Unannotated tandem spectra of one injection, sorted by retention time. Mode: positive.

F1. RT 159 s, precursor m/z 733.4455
  58.023|3
  140.068|5
  167.101|9
  209.124|1
  293.165|1
  382.189|6
  450.310|2
  475.310|2
  515.261|1
  515.846|2
  593.370|1
  615.352|2
  640.719|1
  677.363|2
  683.423|1
  699.467|1
  719.405|3
  729.639|1
  733.449|100

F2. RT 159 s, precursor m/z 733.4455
  71.081|9
  83.043|2
  87.038|6
  89.056|5
  96.084|10
  114.947|3
  119.081|6
  139.073|2
  153.128|4
  189.839|1
  223.116|3
  243.277|13
  247.203|3
  264.923|3
  275.148|5
  276.178|3
  325.183|3
  370.408|2
  373.170|3
  393.221|2
  411.231|5
  435.269|5
  445.278|2
  476.315|4
  501.320|1
  531.314|3
  673.490|1
  689.475|2
  691.392|5
  715.451|11
  716.430|12
  717.441|4
  731.162|3
  733.450|100

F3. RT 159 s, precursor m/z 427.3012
  149.091|2
  187.974|1
  207.128|3
  213.985|1
  219.127|3
  271.157|12
  272.151|5
  305.109|6
  315.239|3
  324.992|3
  360.342|1
  409.333|1
  411.265|1
  411.303|9
  412.319|3
  413.320|2
  425.791|1
  427.300|100

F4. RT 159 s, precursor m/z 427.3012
  57.030|2
  57.066|2
  69.066|3
  71.083|6
  85.098|2
  89.055|4
  121.058|3
  165.086|8
  166.088|4
  175.101|2
  177.109|9
  209.114|3
  246.122|4
  271.155|10
  272.147|3
  272.166|2
  290.112|1
  355.815|3
  427.299|100

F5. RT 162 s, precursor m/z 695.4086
  83.084|4
  127.108|2
  194.132|1
  225.133|1
  239.161|2
  251.161|2
  256.141|2
  265.173|2
  295.172|2
  313.239|3
  317.161|1
  320.217|2
  371.170|1
  389.442|1
  397.247|3
  404.269|3
  405.302|1
  431.282|1
  462.282|2
  515.337|2
  595.387|2
  613.398|1
  613.802|1
  629.409|1
  631.408|6
  633.380|2
  649.439|3
  650.441|1
  663.443|1
  690.976|1
  692.968|1
  695.411|100

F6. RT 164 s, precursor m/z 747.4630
  747.468|100

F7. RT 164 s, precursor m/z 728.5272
  59.058|2
  87.045|9
  167.092|10
  234.162|15
  293.180|8
  335.189|5
  353.264|14
  416.202|8
  447.264|20
  465.281|4
  643.441|3
  658.607|6
  661.405|3
  661.458|2
  662.477|20
  663.079|7
  671.429|7
  679.469|73
  680.470|14
  680.503|15
  681.510|4
  694.471|2
  695.492|1
  712.492|4
  713.581|9
  714.482|4
  728.525|100

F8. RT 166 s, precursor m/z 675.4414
  69.031|51
  81.066|25
  93.075|17
  95.086|43
  97.104|33
  107.083|92
  109.066|33
  109.098|49
  116.075|22
  123.116|25
  125.095|100
  135.080|17
  139.108|31
  141.085|24
  148.119|38
  149.094|39
  151.109|22
  167.101|46
  173.134|21
  174.124|31
  175.099|28
  177.127|18
  189.119|23
  209.112|18
  239.240|18
  247.173|28
  248.169|21
  259.171|20
  269.122|20
  347.179|17
  417.295|18
  479.287|17
  515.337|19
  588.261|31
  603.374|22
  657.407|22

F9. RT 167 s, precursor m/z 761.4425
  55.058|2
  203.106|1
  237.117|3
  253.104|1
  299.089|2
  323.194|2
  332.182|1
  387.242|1
  416.257|1
  489.286|2
  513.316|1
  515.292|4
  531.618|1
  563.322|2
  610.466|1
  614.702|1
  641.430|3
  641.449|3
  642.433|2
  673.446|2
  679.417|4
  685.424|10
  686.418|4
  699.458|2
  700.424|1
  706.293|2
  711.394|1
  712.842|2
  717.462|1
  718.452|1
  729.453|2
  730.459|2
  731.437|2
  745.435|6
  746.442|1
  761.450|100

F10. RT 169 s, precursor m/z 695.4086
  59.058|2
  157.085|2
  163.111|1
  173.135|1
  200.169|1
  242.280|2
  243.279|1
  333.147|1
  339.049|1
  390.979|1
  409.252|1
  409.272|1
  410.260|1
  453.300|1
  595.295|1
  595.395|1
  639.368|1
  647.412|1
  649.392|1
  678.432|1
  695.416|100

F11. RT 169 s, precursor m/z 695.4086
  57.073|2
  105.067|1
  109.100|1
  124.073|1
  125.093|3
  127.072|2
  149.097|1
  162.099|2
  163.108|2
  173.076|1
  185.079|1
  201.170|1
  219.167|1
  229.119|1
  251.162|1
  255.093|1
  272.052|1
  278.255|1
  296.265|1
  317.174|4
  318.167|2
  343.225|1
  357.231|1
  362.166|1
  417.219|2
  428.207|1
  428.271|2
  429.230|1
  555.259|1
  585.307|1
  638.328|1
  638.364|1
  639.349|4
  640.358|2
  642.371|1
  695.414|100

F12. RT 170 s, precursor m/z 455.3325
  455.335|100

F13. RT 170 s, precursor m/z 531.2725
  111.043|11
  119.087|100
  133.067|89
  159.115|11
  209.087|20
  218.136|5
  235.151|13
  236.155|26
  279.131|5
  295.116|19
  307.125|34
  335.221|6
  391.294|6
  397.192|24
  411.187|28
  415.508|7
  425.333|13
  431.274|14
  445.335|2
  471.290|12
  531.275|92

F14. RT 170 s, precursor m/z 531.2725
  69.072|9
  81.035|15
  105.066|6
  119.085|100
  120.088|36
  133.062|5
  134.069|8
  147.084|4
  159.115|13
  176.103|8
  181.093|4
  218.123|8
  267.170|4
  492.247|9
  509.996|13
  515.252|5

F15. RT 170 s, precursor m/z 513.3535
  195.109|1
  235.147|7
  352.336|2
  358.318|3
  467.521|3
  495.270|3
  513.354|100

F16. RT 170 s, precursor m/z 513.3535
  107.047|23
  282.194|11
  292.093|8
  319.215|10
  327.261|9
  363.371|5
  404.226|3
  422.245|1
  455.332|6
  495.185|5
  495.332|6
  499.164|4
  513.352|100

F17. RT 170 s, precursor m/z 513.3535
  73.026|26
  166.129|2
  186.134|7
  212.077|2
  221.109|8
  276.122|3
  483.331|4
  513.359|100

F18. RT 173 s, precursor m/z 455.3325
  405.336|3
  455.332|100

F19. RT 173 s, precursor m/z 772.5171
  51.062|1
  303.210|3
  335.207|2
  366.230|2
  419.273|2
  423.269|3
  433.316|2
  441.277|2
  445.288|1
  463.299|3
  628.398|4
  674.425|3
  687.432|8
  688.479|2
  705.450|7
  719.459|4
  723.496|4
  768.285|1
  772.519|100

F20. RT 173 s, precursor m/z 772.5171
  95.083|10
  140.080|9
  171.107|9
  185.113|35
  229.150|10
  235.164|9
  244.122|9
  251.153|12
  350.211|8
  360.267|9
  365.245|11
  383.239|8
  397.192|11
  402.270|7
  405.261|8
  436.301|12
  439.258|7
  441.279|19
  445.281|6
  463.241|6
  477.321|10
  495.324|13
  496.326|11
  529.357|6
  532.263|10
  687.443|13
  688.464|6
  705.452|47
  705.477|41
  706.442|14
  707.455|15
  723.471|26
  724.464|22
  725.487|9
  727.289|10
  772.518|100

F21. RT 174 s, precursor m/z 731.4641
  199.209|1
  251.235|1
  370.227|1
  496.795|1
  557.030|1
  582.536|1
  597.148|1
  675.395|1
  712.473|1
  713.405|1
  713.468|1
  731.465|100

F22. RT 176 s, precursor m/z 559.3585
  86.095|7
  196.101|2
  323.231|2
  337.191|3
  475.819|3
  499.349|1
  557.429|1
  559.361|100

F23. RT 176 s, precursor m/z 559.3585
  86.098|12
  203.129|7
  333.240|2
  404.234|2
  418.205|3
  466.258|1
  515.479|2
  527.425|1
  541.341|1
  543.293|3
  557.331|1
  559.362|100

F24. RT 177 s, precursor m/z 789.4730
  757.442|1
  771.458|1
  789.478|100

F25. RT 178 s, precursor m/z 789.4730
  230.965|1
  252.166|1
  345.208|1
  453.704|1
  771.461|1
  773.443|2
  784.764|2
  787.883|1
  789.478|100

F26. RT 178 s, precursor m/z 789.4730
  135.081|1
  321.238|1
  324.313|1
  494.325|1
  517.295|1
  729.445|1
  757.451|1
  761.409|1
  784.994|1
  787.767|1
  789.479|100

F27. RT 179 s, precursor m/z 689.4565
  95.084|9
  149.098|9
  185.119|20
  205.116|6
  234.034|5
  247.168|5
  249.178|6
  265.191|17
  285.175|6
  299.195|5
  305.209|19
  309.142|16
  313.209|8
  333.215|7
  335.223|10
  337.225|9
  345.233|14
  392.204|14
  395.232|10
  396.234|7
  397.236|5
  398.226|7
  433.047|7
  437.326|6
  447.299|14
  473.310|7
  527.334|6
  568.013|7
  599.409|6
  625.387|7
  643.424|16
  655.397|6
  671.401|7
  671.453|24
  672.471|8
  689.451|100

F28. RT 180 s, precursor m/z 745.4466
  233.171|4
  276.170|10
  324.874|6
  399.241|4
  483.367|5
  562.280|1
  562.363|6
  580.067|2
  648.414|3
  674.455|4
  699.445|3
  741.027|13
  745.450|100

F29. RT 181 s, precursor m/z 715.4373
  123.082|1
  128.937|1
  289.210|1
  495.308|1
  639.406|1
  671.433|2
  672.434|1
  672.472|1
  673.450|1
  683.399|1
  684.410|1
  711.420|1
  715.438|100

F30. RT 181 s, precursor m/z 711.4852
  107.086|5
  252.162|12
  294.174|5
  344.250|4
  394.252|4
  433.308|2
  447.318|2
  448.310|4
  452.952|6
  480.651|1
  489.354|5
  611.434|5
  624.508|2
  627.395|3
  637.262|1
  644.458|3
  645.428|3
  662.438|3
  663.442|5
  664.446|1
  676.437|4
  695.469|4
  709.761|1
  711.490|100

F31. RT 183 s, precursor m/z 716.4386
  60.064|16
  71.051|7
  157.029|3
  199.134|4
  330.206|5
  415.339|3
  470.317|8
  490.216|7
  563.101|10
  592.383|5
  623.465|5
  682.620|2
  716.442|100

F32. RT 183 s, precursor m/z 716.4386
  111.118|20
  151.077|20
  205.187|14
  221.167|11
  225.122|11
  251.133|58
  307.070|21
  359.217|16
  443.292|8
  631.372|31
  684.393|41
  716.443|100

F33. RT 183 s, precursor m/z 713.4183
  238.135|3
  388.420|4
  512.380|5
  547.910|3
  698.486|24
  710.977|3
  713.422|100

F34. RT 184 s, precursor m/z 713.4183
  222.155|8
  291.198|16
  336.224|10
  363.173|4
  385.441|4
  407.292|4
  455.075|7
  475.300|16
  549.360|3
  595.244|9
  601.367|8
  603.325|2
  607.385|5
  628.434|7
  629.416|4
  647.420|14
  664.431|3
  669.414|4
  698.366|5
  711.190|2
  711.449|4
  713.413|100

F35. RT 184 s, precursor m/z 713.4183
  81.071|62
  95.087|16
  101.055|32
  125.103|30
  177.124|41
  221.115|50
  229.139|50
  239.172|28
  240.165|54
  251.158|22
  253.177|55
  261.217|37
  281.242|44
  285.182|68
  333.191|18
  341.305|39
  369.249|42
  451.306|39
  526.950|33
  643.756|29
  669.437|40
  671.437|7
  699.271|32
  711.181|21
  711.414|10
  713.420|100

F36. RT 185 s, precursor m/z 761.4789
  761.415|1
  761.483|100
  761.734|1
  761.966|1

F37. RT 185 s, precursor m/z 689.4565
  107.088|8
  125.095|45
  149.097|10
  153.091|6
  167.109|37
  181.123|12
  185.117|100
  186.120|8
  187.121|6
  197.122|6
  229.142|14
  235.168|6
  237.143|7
  247.165|9
  253.173|10
  265.177|47
  304.199|6
  305.210|6
  323.225|8
  335.222|6
  349.233|11
  371.243|7
  389.272|7
  425.306|7
  443.321|7
  447.306|6
  461.325|35
  462.319|19
  529.340|16
  548.353|6
  635.423|6
  653.442|21
  654.437|11
  671.449|36
  672.455|26
  689.449|8

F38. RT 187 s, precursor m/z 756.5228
  111.080|6
  125.094|15
  126.099|4
  153.087|4
  167.108|7
  185.118|23
  191.102|3
  237.144|8
  265.189|5
  266.182|3
  303.231|4
  335.218|5
  349.233|10
  367.240|11
  371.257|3
  405.261|3
  437.283|3
  447.304|6
  448.307|4
  461.321|9
  461.342|5
  462.313|5
  463.300|6
  465.329|5
  621.408|3
  653.432|3
  671.445|25
  672.447|12
  673.444|5
  689.460|38
  690.475|22
  691.452|9
  707.455|7
  708.344|3
  708.457|5
  756.525|100

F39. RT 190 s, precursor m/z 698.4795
  71.083|48
  99.075|17
  159.114|11
  171.100|12
  181.125|14
  197.119|25
  239.236|14
  305.218|21
  306.219|10
  321.204|11
  341.005|15
  347.277|12
  363.255|17
  367.273|10
  371.100|10
  429.086|10
  447.303|11
  469.338|9
  481.310|10
  485.347|16
  519.372|10
  596.401|16
  613.412|56
  627.455|12
  628.425|10
  631.404|38
  631.453|14
  632.420|37
  633.424|80
  634.428|21
  651.442|22
  652.445|11
  663.453|12
  664.441|18
  664.511|12
  698.481|100

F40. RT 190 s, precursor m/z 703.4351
  186.124|6
  242.074|6
  293.200|4
  309.294|3
  330.042|3
  371.100|5
  372.097|8
  431.081|2
  435.239|9
  445.124|5
  446.120|3
  668.179|5
  671.429|2
  675.430|5
  685.419|7
  699.444|2
  699.779|1
  703.434|100

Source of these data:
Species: Antarctic bacteria
Mass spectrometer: Agilent QTOF
Preparation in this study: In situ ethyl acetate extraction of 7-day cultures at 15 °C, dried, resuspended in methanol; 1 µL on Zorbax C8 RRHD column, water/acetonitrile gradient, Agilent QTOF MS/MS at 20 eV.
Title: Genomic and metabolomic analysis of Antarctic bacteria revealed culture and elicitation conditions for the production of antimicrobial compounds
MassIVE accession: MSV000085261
